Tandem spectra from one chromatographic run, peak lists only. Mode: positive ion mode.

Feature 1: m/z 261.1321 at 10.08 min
126.0240 / 0.041
180.8523 / 0.046
183.0805 / 0.041
192.9015 / 0.045
201.0995 / 0.034
203.1459 / 0.059
218.1371 / 0.054
220.1200 / 0.041
261.1303 / 1.000

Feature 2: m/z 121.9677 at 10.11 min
105.0708 / 0.101
121.9642 / 1.000

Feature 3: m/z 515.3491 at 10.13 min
101.0702 / 0.071
147.0159 / 0.060
158.9549 / 0.064
170.0252 / 0.046
268.2688 / 0.048
293.9535 / 0.050
295.9605 / 0.064
296.9979 / 0.046
298.0101 / 0.057
305.9990 / 0.048
309.1177 / 0.069
312.0380 / 0.050
345.3193 / 0.055
376.9342 / 0.062
378.2569 / 0.046
430.9504 / 0.046
473.2741 / 0.048
493.8433 / 0.060
501.5201 / 0.073
512.5009 / 0.161
513.5103 / 0.248
515.3561 / 1.000

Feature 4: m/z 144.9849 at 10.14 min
121.9656 / 1.000
122.9691 / 0.020
123.9650 / 0.026
131.9608 / 0.196
144.9812 / 0.410

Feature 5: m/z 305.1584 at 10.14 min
85.0735 / 0.031
87.9772 / 0.060
91.0516 / 0.029
91.0913 / 0.061
101.0670 / 0.051
120.0588 / 0.060
147.0098 / 0.038
170.0391 / 0.038
190.0192 / 0.085
212.2407 / 0.135
303.1586 / 0.061
303.3042 / 0.036
305.1575 / 1.000

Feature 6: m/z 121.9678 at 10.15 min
103.9574 / 0.017
121.9651 / 1.000

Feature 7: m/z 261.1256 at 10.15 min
90.9752 / 1.000
164.0670 / 0.198
176.9737 / 0.209
181.0553 / 0.291

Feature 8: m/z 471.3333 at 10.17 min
98.9826 / 0.053
105.0681 / 0.075
133.0996 / 0.051
167.0714 / 0.068
184.8935 / 0.046
218.9181 / 0.056
230.2455 / 0.043
233.0297 / 0.106
239.1286 / 0.082
274.2443 / 0.051
302.1331 / 0.063
323.1580 / 0.065
336.9867 / 0.063
395.2574 / 0.046
400.9993 / 0.051
429.2857 / 0.043
433.0355 / 0.043
468.4220 / 0.186
468.5359 / 0.075
469.2150 / 0.043
469.4029 / 0.048
471.3316 / 1.000

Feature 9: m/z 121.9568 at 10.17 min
81.0450 / 1.000

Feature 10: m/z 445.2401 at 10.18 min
140.0444 / 0.072
147.0125 / 0.065
155.0481 / 0.065
162.0157 / 0.101
165.0887 / 0.108
190.0226 / 0.075
208.8886 / 0.072
249.1860 / 0.085
254.9729 / 0.069
260.9560 / 0.078
265.9889 / 0.072
312.0358 / 0.065
341.1881 / 0.091
358.2448 / 0.082
376.0951 / 0.065
378.3143 / 0.095
378.9915 / 0.069
397.3350 / 0.088
443.0066 / 0.078
443.2361 / 0.095
443.3026 / 0.961
445.2399 / 1.000

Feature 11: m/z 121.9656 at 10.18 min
121.9645 / 1.000
122.0716 / 0.108
122.0930 / 0.141

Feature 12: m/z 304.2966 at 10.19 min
88.0760 / 0.253
91.0555 / 1.000
104.0072 / 0.229
129.0732 / 0.482
151.0127 / 0.349
190.0130 / 0.205
203.1164 / 0.217
212.2396 / 0.783
233.0314 / 0.373
235.1067 / 0.241
236.9879 / 0.337
257.0283 / 0.253

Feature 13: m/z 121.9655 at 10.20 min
105.9508 / 0.027
121.9661 / 1.000

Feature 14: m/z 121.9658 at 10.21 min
120.9661 / 0.029
121.0602 / 0.037
121.0762 / 0.022
121.9657 / 1.000
122.0724 / 0.065
122.0950 / 0.127

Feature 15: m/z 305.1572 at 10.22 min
83.0857 / 0.307
87.9745 / 0.347
91.0523 / 1.000
151.0042 / 0.413
152.0798 / 0.213
168.0319 / 0.720
170.0290 / 0.547
170.9651 / 0.213
190.0213 / 0.787
191.0278 / 0.467
191.1295 / 0.253
212.2395 / 0.627
217.1720 / 0.480
303.1149 / 0.333
303.1581 / 0.333

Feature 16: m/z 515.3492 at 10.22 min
105.0005 / 0.049
134.9974 / 0.060
155.0099 / 0.077
162.9970 / 0.068
177.0558 / 0.096
188.0863 / 0.058
215.1576 / 0.079
226.9615 / 0.082
235.2191 / 0.071
308.1210 / 0.058
314.9485 / 0.055
327.2023 / 0.074
343.1468 / 0.052
356.3352 / 0.077
367.0968 / 0.052
367.1421 / 0.049
401.0787 / 0.066
457.3293 / 0.055
479.3080 / 0.068
512.5145 / 0.153
513.5054 / 0.077
515.3549 / 1.000

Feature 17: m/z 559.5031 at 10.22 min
87.0420 / 0.588
158.9645 / 0.271
162.1262 / 0.259
226.9522 / 0.306
242.2531 / 0.271
282.1056 / 0.212
287.8071 / 0.271
302.0671 / 0.282
320.8453 / 0.259
353.2631 / 0.235
408.9654 / 0.294
463.1273 / 0.282
488.3215 / 0.224
495.2500 / 0.294
515.8214 / 0.329
516.3328 / 0.400
540.5298 / 0.306
556.2761 / 0.376
557.2159 / 0.224
557.3965 / 1.000
557.5568 / 0.765
557.7014 / 0.212

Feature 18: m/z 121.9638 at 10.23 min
81.0440 / 0.031
96.0804 / 0.039
121.9651 / 1.000

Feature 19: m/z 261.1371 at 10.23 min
90.9775 / 0.528
126.0255 / 0.833
130.0620 / 0.500
160.1079 / 1.000
190.1045 / 0.584
193.0964 / 0.862
199.9854 / 0.750
206.1224 / 0.639

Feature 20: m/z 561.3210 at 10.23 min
90.9749 / 0.095
190.0137 / 0.072
214.1496 / 0.065
226.9496 / 0.112
233.0168 / 0.067
298.9578 / 0.097
310.3079 / 0.187
364.9636 / 0.122
386.9800 / 0.082
428.9976 / 0.077
436.0820 / 0.082
459.1458 / 0.072
469.3193 / 0.072
515.3179 / 0.229
516.3313 / 0.082
518.9920 / 0.100
519.2679 / 0.110
536.5750 / 0.070
551.2687 / 0.080
559.3788 / 1.000
559.5171 / 0.893
561.3239 / 0.987

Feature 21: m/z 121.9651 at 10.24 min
121.9656 / 1.000
121.9964 / 0.025
122.0952 / 0.161

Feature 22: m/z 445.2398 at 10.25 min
80.9458 / 0.076
90.9769 / 0.140
120.0895 / 0.079
132.9893 / 0.082
181.1198 / 0.061
186.9949 / 0.088
226.9520 / 0.070
238.9472 / 0.052
242.9289 / 0.079
263.9568 / 0.091
295.1814 / 0.052
301.0136 / 0.131
307.1004 / 0.070
379.0000 / 0.052
399.2309 / 0.165
400.2404 / 0.061
400.9584 / 0.061
402.2529 / 0.085
443.1562 / 0.073
443.2952 / 0.467
443.3340 / 0.604
445.2424 / 1.000

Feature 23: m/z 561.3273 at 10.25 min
124.8552 / 0.091
125.0818 / 0.080
126.0628 / 0.085
147.0180 / 0.102
147.0929 / 0.072
224.0627 / 0.096
226.9491 / 0.105
232.0615 / 0.088
282.2804 / 0.138
310.3151 / 0.264
323.2079 / 0.077
327.3382 / 0.080
362.9326 / 0.074
442.4246 / 0.077
503.3322 / 0.088
515.3268 / 0.209
558.4886 / 0.096
559.3113 / 0.107
559.3842 / 0.956
559.5250 / 0.427
559.5984 / 0.107
561.3274 / 1.000

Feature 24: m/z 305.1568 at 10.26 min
91.0520 / 0.122
113.0604 / 0.056
138.9056 / 0.047
151.0106 / 0.039
154.0479 / 0.067
155.9639 / 0.037
168.0364 / 0.065
186.0070 / 0.052
190.0189 / 0.056
209.1839 / 0.045
212.2380 / 0.198
237.0456 / 0.036
258.0035 / 0.077
303.1356 / 0.039
305.1576 / 1.000

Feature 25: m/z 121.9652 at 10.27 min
108.9459 / 0.026
121.9652 / 1.000

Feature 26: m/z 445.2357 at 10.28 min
98.0605 / 0.092
206.8944 / 0.053
210.8918 / 0.056
233.0282 / 0.070
242.9330 / 0.072
255.0966 / 0.047
260.2105 / 0.114
263.9717 / 0.081
365.9489 / 0.061
375.1819 / 0.050
379.0872 / 0.045
381.1413 / 0.092
385.1595 / 0.086
399.2487 / 0.178
401.2426 / 0.059
404.9559 / 0.061
442.4162 / 0.109
442.7216 / 0.084
443.0837 / 0.050
443.3084 / 0.493
445.2401 / 1.000

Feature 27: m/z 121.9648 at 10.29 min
98.9523 / 0.047
103.9532 / 0.036
121.9657 / 1.000

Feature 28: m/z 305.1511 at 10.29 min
82.9466 / 0.056
90.9774 / 0.046
91.0519 / 0.082
105.0695 / 0.032
105.9878 / 0.034
113.0554 / 0.046
151.0152 / 0.029
168.0327 / 0.051
170.0274 / 0.056
170.9669 / 0.036
177.1236 / 0.044
190.0171 / 0.027
190.9955 / 0.041
203.0792 / 0.043
212.2379 / 0.196
245.0355 / 0.043
245.0681 / 0.044
258.0120 / 0.027
282.9836 / 0.029
285.2986 / 0.036
303.1418 / 0.065
305.1553 / 1.000

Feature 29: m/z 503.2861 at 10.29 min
158.9621 / 0.078
162.9995 / 0.055
200.0410 / 0.072
298.9693 / 0.069
335.0863 / 0.072
351.0704 / 0.078
370.3240 / 0.064
372.3537 / 0.072
376.0920 / 0.072
381.2990 / 0.084
400.2449 / 0.104
426.1656 / 0.081
434.9526 / 0.066
457.2823 / 0.078
458.2831 / 0.064
464.0210 / 0.064
465.0030 / 0.058
500.4268 / 0.104
501.3484 / 0.188
501.3703 / 0.185
501.4960 / 0.072
503.2798 / 1.000

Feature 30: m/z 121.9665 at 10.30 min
82.0385 / 0.036
82.0642 / 0.025
95.0526 / 0.034
98.9374 / 0.022
103.9576 / 0.037
121.9650 / 1.000

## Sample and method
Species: Homo sapiens
MS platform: maXis
Study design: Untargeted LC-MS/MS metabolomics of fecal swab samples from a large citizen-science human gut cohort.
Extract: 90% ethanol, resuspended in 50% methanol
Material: feces
Clinical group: unhealthy (not otherwise specified)
Data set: AmericanGut3K dataset
Keywords: Fecal
